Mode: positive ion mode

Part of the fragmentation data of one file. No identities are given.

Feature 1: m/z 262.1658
mass_to_charge = { 72.0809, 73.0469, 75.0263, 144.1207, 145.1226, 146.1177, 147.0660, 147.0837, 156.0842, 159.0838, 172.1156, 173.1177, 191.0921, 200.1468, 218.1030, 218.1394, 219.1407, 246.1345, 247.1360, 248.1320, 260.1497, 262.1658 };
height = { 14, 17, 5, 100, 10, 3, 3, 18, 6, 3, 32, 4, 4, 5, 5, 35, 7, 45, 7, 3, 3, 28 };

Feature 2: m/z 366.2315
mass_to_charge = { 59.0313, 73.0470, 75.0263, 114.0916, 117.0733, 130.0686, 144.0843, 147.0658, 262.1657, 263.1675, 264.1640, 276.1815, 277.1827, 350.2005, 351.2020, 352.1992, 364.2160, 366.2315 };
height = { 6, 50, 4, 10, 3, 6, 6, 3, 60, 10, 3, 16, 3, 100, 23, 9, 10, 27 };

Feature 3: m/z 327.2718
mass_to_charge = { 55.0179, 55.0545, 57.0700, 69.0699, 71.0857, 73.0469, 75.0263, 81.0700, 83.0856, 85.1013, 95.0858, 97.1013, 117.0368, 118.0380, 129.0368, 145.0681, 219.2111, 237.2216, 239.2372, 313.2562, 314.2588, 327.2719 };
height = { 3, 5, 7, 4, 4, 36, 19, 3, 3, 5, 4, 3, 55, 3, 12, 6, 2, 6, 10, 70, 12, 100 };

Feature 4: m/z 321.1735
mass_to_charge = { 69.0335, 73.0470, 75.0262, 103.0575, 117.0366, 117.0731, 129.0731, 143.0887, 147.0657, 157.0681, 169.0684, 191.0920, 204.0994, 205.1075, 217.1077, 231.1228, 259.1184, 260.1200, 261.1166, 305.1420, 306.1441, 321.1736 };
height = { 9, 27, 5, 5, 9, 4, 10, 4, 8, 7, 4, 4, 4, 8, 13, 6, 100, 16, 6, 10, 2, 53 };

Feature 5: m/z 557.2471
mass_to_charge = { 73.0469, 74.0477, 75.0261, 103.0575, 117.0366, 147.0657, 193.0540, 209.0855, 217.1077, 230.1152, 237.0803, 237.1167, 243.0863, 245.1024, 259.1182, 281.1247, 323.1351, 395.1750, 541.2158, 542.2175, 543.2154, 557.2471 };
height = { 93, 4, 3, 7, 3, 5, 8, 28, 21, 21, 5, 13, 4, 6, 24, 12, 4, 3, 99, 34, 15, 100 };

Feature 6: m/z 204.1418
mass_to_charge = { 72.0445, 73.0469, 114.0916, 130.1046, 174.0948, 188.1105, 189.1125, 190.1081, 202.1260, 204.1418 };
height = { 4, 9, 26, 4, 7, 100, 10, 3, 4, 51 };

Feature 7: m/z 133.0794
mass_to_charge = { 73.0469, 74.0422, 116.0527, 117.0480, 118.0489, 119.0449, 133.0794 };
height = { 3, 15, 2, 100, 6, 3, 20 };

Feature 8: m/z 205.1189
mass_to_charge = { 90.0736, 115.0689, 118.0490, 146.0812, 171.0768, 187.1087, 189.0876, 190.0886, 191.0848, 205.1189 };
height = { 8, 6, 2, 2, 4, 3, 100, 12, 6, 24 };

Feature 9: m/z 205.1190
mass_to_charge = { 90.0735, 147.0658, 189.0878, 190.0888, 191.0854, 205.1190 };
height = { 5, 8, 100, 12, 6, 16 };

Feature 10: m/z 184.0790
mass_to_charge = { 73.0469, 74.0480, 94.0289, 95.0322, 124.0578, 140.0892, 168.0478, 168.1205, 169.0248, 169.0499, 170.0456, 180.1206, 184.0790 };
height = { 71, 3, 93, 3, 16, 22, 100, 5, 6, 7, 3, 5, 31 };

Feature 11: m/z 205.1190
mass_to_charge = { 117.0480, 189.0877, 190.0886, 191.0853, 205.1190 };
height = { 4, 100, 10, 6, 21 };

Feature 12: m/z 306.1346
mass_to_charge = { 73.0470, 290.1032, 291.1052, 292.1020, 306.1346 };
height = { 11, 100, 18, 6, 48 };
